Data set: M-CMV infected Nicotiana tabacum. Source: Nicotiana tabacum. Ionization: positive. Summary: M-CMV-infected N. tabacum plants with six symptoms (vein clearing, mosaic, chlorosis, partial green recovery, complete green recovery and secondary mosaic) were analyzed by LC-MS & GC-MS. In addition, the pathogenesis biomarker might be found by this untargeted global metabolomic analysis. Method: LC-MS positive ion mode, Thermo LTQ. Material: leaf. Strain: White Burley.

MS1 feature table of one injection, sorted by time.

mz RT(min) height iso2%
227.1 2.90 2.4e4 -
700.2 2.91 7.3e4 -
317.3 2.91 4.6e4 -
705.5 2.91 4.4e4 12
326.2 2.91 2.3e4 -
230.1 2.91 2.2e4 -
402.2 2.91 1.7e4 -
166.1 2.91 4.4e4 -
506.2 2.91 4.1e4 -
440.3 2.92 2.4e4 -
392.2 2.92 2.1e4 -
423.2 2.93 3.7e4 -
276.1 2.93 2.6e4 -
239.2 2.93 2.3e4 -
240.2 2.93 3.3e4 -
552.5 2.93 1.4e4 -
384.3 2.93 1.4e4 -
445.4 2.94 3.8e4 -
391.3 2.94 3.3e4 -
270.3 2.94 2.4e4 -
404.1 2.95 3.1e4 -
123.1 2.95 2.2e4 -
365.2 2.96 6.8e4 -
360.1 2.96 3.5e4 -
506.2 2.96 2.1e4 -
399.3 2.96 4.7e4 -
278.3 2.96 2.9e4 -
251.2 2.96 2.3e4 -
263.1 2.96 1.9e4 -
262.3 2.96 1.9e4 -
290.3 2.96 1.6e4 -
758.5 2.96 1.6e4 29
162.0 2.96 1.5e4 -
375.3 2.97 2.9e4 -
289.4 2.97 2.7e4 -
359.4 2.97 1.5e4 -
283.2 2.97 1.4e4 -
370.5 2.98 2.0e4 -
578.5 2.98 2.0e4 -
364.2 2.98 1.7e4 -
484.5 2.98 1.4e4 -
369.1 2.98 1.4e4 -
521.7 2.98 7.4e4 -
431.3 2.98 4.8e4 -
523.8 2.98 4.2e4 -
277.2 2.98 3.9e4 -
482.4 2.98 3.1e4 -
276.1 2.98 2.4e4 -
733.5 2.98 2.2e4 -
327.1 2.98 2.1e4 -
374.3 2.98 2.1e4 -
787.0 2.98 2.0e4 -
426.1 2.98 1.9e4 -
329.0 2.98 1.7e4 -
446.4 2.98 1.6e4 -
512.8 2.98 1.4e4 -
521.9 2.99 7.0e4 -
486.1 2.99 4.4e4 -
286.6 2.99 3.2e4 -
238.3 2.99 2.9e4 -
390.7 2.99 2.5e4 -
524.8 2.99 2.4e4 -
330.0 2.99 2.2e4 -
629.2 2.99 1.8e4 -
510.8 2.99 1.7e4 -
630.1 2.99 1.6e4 -
735.5 2.99 1.5e4 -
588.0 2.99 1.5e4 -
611.4 2.99 1.5e4 -
436.2 2.99 1.4e4 -
475.5 2.99 1.4e4 -
520.6 2.99 1.4e4 -
231.2 3.00 4.2e4 -
580.5 3.00 3.8e4 19
216.2 3.00 3.2e4 -
317.2 3.00 3.0e4 -
374.8 3.00 2.9e4 -
473.5 3.00 2.3e4 -
82.3 3.00 2.3e4 -
785.1 3.00 1.8e4 -
475.9 3.00 1.7e4 -
315.3 3.00 1.7e4 -
328.2 3.00 1.7e4 -
474.9 3.00 1.6e4 -
306.2 3.00 1.6e4 -
591.0 3.00 1.5e4 -
438.0 3.00 1.4e4 -
346.2 3.00 2.9e4 -
206.1 3.00 2.5e4 -
503.9 3.00 2.2e4 -
631.9 3.00 1.5e4 -
574.1 3.00 1.5e4 -
465.3 3.00 1.5e4 -
347.3 3.01 2.5e4 -
188.1 3.02 4.0e4 -
409.4 3.02 3.6e4 -
404.2 3.02 3.1e4 -
303.4 3.02 2.4e4 -
309.3 3.02 1.9e4 -
389.3 3.03 4.4e4 -
220.1 3.03 3.2e4 -
464.3 3.03 2.4e4 -
390.4 3.03 2.0e4 -
762.6 3.03 1.9e4 -
314.1 3.03 1.9e4 -
403.2 3.03 1.5e4 -
414.1 3.03 5.7e4 -
413.3 3.03 4.9e4 -
431.6 3.03 4.3e4 -
215.0 3.03 4.0e4 -
392.1 3.03 3.8e4 -
313.3 3.03 3.3e4 -
212.2 3.03 3.2e4 -
519.2 3.03 3.0e4 -
286.3 3.03 2.7e4 -
330.3 3.03 2.4e4 -
714.5 3.03 2.4e4 18
393.0 3.03 2.0e4 -
143.1 3.03 2.0e4 -
324.2 3.03 1.6e4 -
308.1 3.03 1.6e4 -
536.0 3.03 1.4e4 -
195.1 3.04 7.0e4 -
391.1 3.04 5.7e4 -
142.1 3.04 5.5e4 -
553.6 3.04 2.8e4 -
435.2 3.04 1.5e4 -
559.3 3.04 1.5e4 -
454.4 3.04 3.0e4 -
321.2 3.04 2.2e4 -
605.9 3.04 2.0e4 -
606.8 3.04 1.5e4 -
505.4 3.04 1.4e4 -
411.4 3.05 7.2e4 -
209.3 3.05 4.1e4 -
405.5 3.05 2.6e4 -
343.3 3.05 2.2e4 -
268.3 3.05 2.0e4 -
446.3 3.05 1.4e4 -
443.5 3.06 3.5e4 -
295.2 3.06 2.9e4 -
260.1 3.06 2.4e4 -
192.1 3.06 1.8e4 -
509.3 3.06 1.8e4 -
405.1 3.07 1.6e4 -
179.2 3.07 1.5e4 -
89.2 3.07 1.3e4 -
138.0 3.07 5.6e4 -
115.2 3.07 3.2e4 -
235.3 3.07 1.5e4 -
496.4 3.08 3.5e4 -
144.1 3.08 2.3e4 -
497.4 3.08 2.2e4 -
375.3 3.08 2.0e4 -
243.2 3.08 1.4e4 -
347.9 3.08 1.3e4 -
161.0 3.09 3.4e4 -
666.8 3.09 1.7e4 -
669.2 3.09 1.4e4 -
286.8 3.10 3.1e4 -
736.3 3.10 3.0e4 -
258.1 3.10 2.2e4 -
294.2 3.10 1.9e4 -
262.2 3.10 1.6e4 -
362.1 3.10 1.6e4 -
668.5 3.10 1.5e4 -
306.2 3.10 1.4e4 -
182.1 3.10 6.1e4 -
278.5 3.10 5.2e4 -
401.0 3.10 4.9e4 -
85.1 3.10 3.3e4 -
176.1 3.10 2.3e4 -
80.2 3.10 1.7e4 -
540.2 3.10 1.6e4 -
580.5 3.10 1.5e4 -
318.3 3.11 2.2e4 -
768.1 3.11 1.9e4 -
218.1 3.12 6.0e4 -
266.2 3.12 4.8e4 -
290.3 3.12 2.8e4 -
317.3 3.12 2.6e4 -
223.1 3.12 2.3e4 -
303.5 3.12 1.9e4 -
271.2 3.12 1.6e4 -
194.2 3.13 3.0e4 -
315.3 3.13 2.7e4 -
596.5 3.13 1.5e4 -
430.1 3.13 1.4e4 -
235.0 3.13 3.3e4 -
423.4 3.13 3.3e4 -
442.4 3.13 2.1e4 -
346.2 3.14 4.3e4 -
347.3 3.14 2.6e4 -
418.3 3.14 2.3e4 -
437.3 3.14 2.2e4 -
536.2 3.15 1.7e4 -
601.5 3.15 1.5e4 -
551.9 3.15 1.4e4 -
257.2 3.16 2.5e4 -
748.6 3.16 2.2e4 -
103.0 3.16 1.6e4 -
233.2 3.16 1.4e4 -
356.0 3.16 4.8e4 -
559.4 3.16 2.1e4 -
361.4 3.16 1.9e4 -
340.2 3.16 1.7e4 -
481.5 3.16 1.4e4 -
432.1 3.17 7.0e4 -
162.1 3.17 2.3e4 -
552.4 3.18 4.8e4 -
295.9 3.18 4.1e4 -
366.2 3.18 3.2e4 -
371.3 3.18 3.2e4 -
490.2 3.18 1.6e4 -
400.2 3.19 4.6e4 -
372.3 3.19 1.4e4 -
554.1 3.19 5.7e4 12
193.1 3.19 4.0e4 -
600.5 3.19 3.2e4 -
620.1 3.19 1.5e4 -
374.2 3.19 1.4e4 -
259.9 3.20 1.7e4 -
688.3 3.21 4.1e4 12
654.2 3.21 1.5e4 -
710.4 3.21 1.5e4 -
518.2 3.21 1.7e4 -
171.1 3.22 4.8e4 -
156.1 3.22 4.2e4 -
378.9 3.22 2.7e4 -
511.3 3.22 2.4e4 -
298.2 3.22 2.1e4 -
299.2 3.22 2.0e4 -
276.1 3.22 1.6e4 -
726.5 3.22 1.6e4 -
418.2 3.22 1.4e4 -
248.2 3.22 1.4e4 -
448.8 3.23 7.6e4 -
517.1 3.23 2.9e4 -
303.5 3.23 2.3e4 -
472.2 3.23 1.6e4 -
540.1 3.23 4.4e4 -
434.3 3.23 2.3e4 -
463.0 3.24 1.7e4 -
516.4 3.24 1.7e4 -
300.1 3.24 1.6e4 -
210.1 3.25 6.3e4 -
278.5 3.25 5.0e4 -
347.4 3.25 2.6e4 -
397.0 3.25 1.5e4 -
214.1 3.25 6.6e4 -
189.1 3.25 4.8e4 -
190.1 3.25 4.6e4 -
226.2 3.25 3.0e4 -
231.1 3.26 3.7e4 -
518.9 3.26 2.9e4 -
552.4 3.26 2.2e4 -
423.3 3.26 2.1e4 -
293.2 3.26 1.8e4 -
365.3 3.26 1.6e4 -
685.8 3.26 1.5e4 -
172.1 3.27 7.1e4 -
295.4 3.27 4.1e4 -
269.1 3.27 1.6e4 -
493.3 3.27 1.6e4 -
296.2 3.28 3.5e4 -
348.1 3.28 2.5e4 -
630.6 3.28 2.4e4 -
228.1 3.28 1.5e4 -
540.3 3.28 3.1e4 25
438.3 3.28 1.4e4 -
240.0 3.29 5.1e4 -
586.4 3.29 4.3e4 23
257.2 3.29 2.0e4 -
273.2 3.29 1.8e4 -
352.2 3.29 1.4e4 -
268.0 3.30 6.3e4 -
481.3 3.30 3.7e4 29
458.5 3.30 2.5e4 -
160.1 3.30 2.3e4 -
404.1 3.30 2.0e4 -
503.3 3.30 1.6e4 -
250.2 3.30 1.4e4 -
341.3 3.30 1.4e4 -
219.0 3.30 4.7e4 -
92.1 3.30 3.2e4 -
286.3 3.30 2.2e4 -
393.3 3.30 1.4e4 -
462.5 3.31 3.1e4 -
463.5 3.31 2.0e4 -
536.2 3.31 1.6e4 -
242.0 3.32 6.0e4 -
288.3 3.32 4.4e4 -
247.2 3.32 3.3e4 -
235.1 3.32 2.9e4 -
224.1 3.32 2.2e4 -
207.1 3.32 1.8e4 -
117.0 3.32 1.6e4 -
329.3 3.32 1.5e4 -
600.5 3.32 1.5e4 -
374.3 3.32 4.8e4 -
387.9 3.32 1.4e4 -
337.9 3.33 6.5e4 -
343.3 3.33 4.2e4 -
254.2 3.33 2.2e4 -
320.5 3.33 1.9e4 -
688.3 3.35 6.8e4 11
302.2 3.35 4.9e4 -
364.3 3.35 4.5e4 -
726.5 3.35 2.3e4 -
307.3 3.35 2.3e4 -
312.3 3.35 2.3e4 -
710.4 3.35 1.7e4 -
552.2 3.35 1.6e4 -
703.6 3.36 4.4e4 -
119.0 3.36 2.6e4 -
294.3 3.36 2.3e4 -
282.1 3.36 2.2e4 -
316.3 3.36 2.0e4 -
222.1 3.36 1.8e4 -
315.2 3.36 2.4e4 -
647.5 3.36 2.4e4 -
642.2 3.37 2.6e4 -
520.1 3.37 1.9e4 -
309.3 3.37 1.7e4 -
564.4 3.38 6.3e4 12
429.4 3.38 3.7e4 -
129.1 3.38 2.3e4 -
586.4 3.38 1.9e4 -
547.6 3.38 1.3e4 -
229.1 3.38 3.7e4 -
268.2 3.38 2.7e4 -
230.1 3.38 1.9e4 -
255.2 3.38 1.7e4 -
470.3 3.38 1.6e4 -
262.2 3.38 1.5e4 -
727.5 3.39 1.5e4 -
260.2 3.40 1.6e4 -
256.2 3.41 2.6e4 -
519.2 3.41 1.8e4 -
245.4 3.41 1.7e4 -
440.7 3.41 1.4e4 -
463.2 3.41 1.4e4 -
286.9 3.42 4.1e4 -
344.3 3.42 2.6e4 -
535.8 3.42 2.4e4 -
536.9 3.42 2.0e4 -
543.4 3.42 1.9e4 -
357.3 3.42 1.6e4 -
269.5 3.42 2.2e4 -
458.4 3.42 1.9e4 -
384.2 3.42 1.4e4 -
718.1 3.43 3.0e4 -
717.4 3.43 1.7e4 -
272.2 3.44 4.4e4 -
388.3 3.44 1.4e4 -
303.4 3.44 4.2e4 -
518.2 3.44 1.5e4 -
173.0 3.45 5.1e4 -
183.0 3.45 4.6e4 -
98.8 3.45 3.0e4 -
325.4 3.45 1.6e4 -
258.1 3.46 2.0e4 -
312.8 3.46 1.6e4 -
263.3 3.46 1.4e4 -
219.1 3.46 3.4e4 -
284.1 3.46 1.9e4 -
359.4 3.46 1.4e4 -
313.3 3.47 4.0e4 -
608.5 3.47 3.9e4 -
483.4 3.47 1.4e4 -
379.3 3.48 5.3e4 23
378.2 3.48 4.5e4 -
377.1 3.48 2.1e4 -
176.1 3.49 2.4e4 -
146.1 3.49 2.3e4 -
320.3 3.49 2.1e4 -
407.4 3.49 2.0e4 -
361.4 3.49 1.7e4 -
328.3 3.49 1.5e4 -
383.4 3.49 1.4e4 -
248.1 3.49 1.4e4 -
384.3 3.49 1.4e4 -
453.9 3.50 1.4e4 -
86.3 3.50 2.4e4 -
347.3 3.50 1.5e4 -
292.3 3.51 3.1e4 -
133.0 3.51 2.5e4 -
326.2 3.52 4.7e4 -
120.0 3.52 1.4e4 -
331.3 3.52 2.8e4 -
327.3 3.52 1.9e4 -
413.4 3.52 1.8e4 -
305.2 3.53 4.8e4 -
213.1 3.53 2.5e4 -
366.4 3.53 1.8e4 -
107.0 3.53 1.6e4 -
349.3 3.53 1.5e4 -
350.1 3.54 4.0e4 -
394.4 3.54 3.8e4 27
666.4 3.54 2.9e4 -
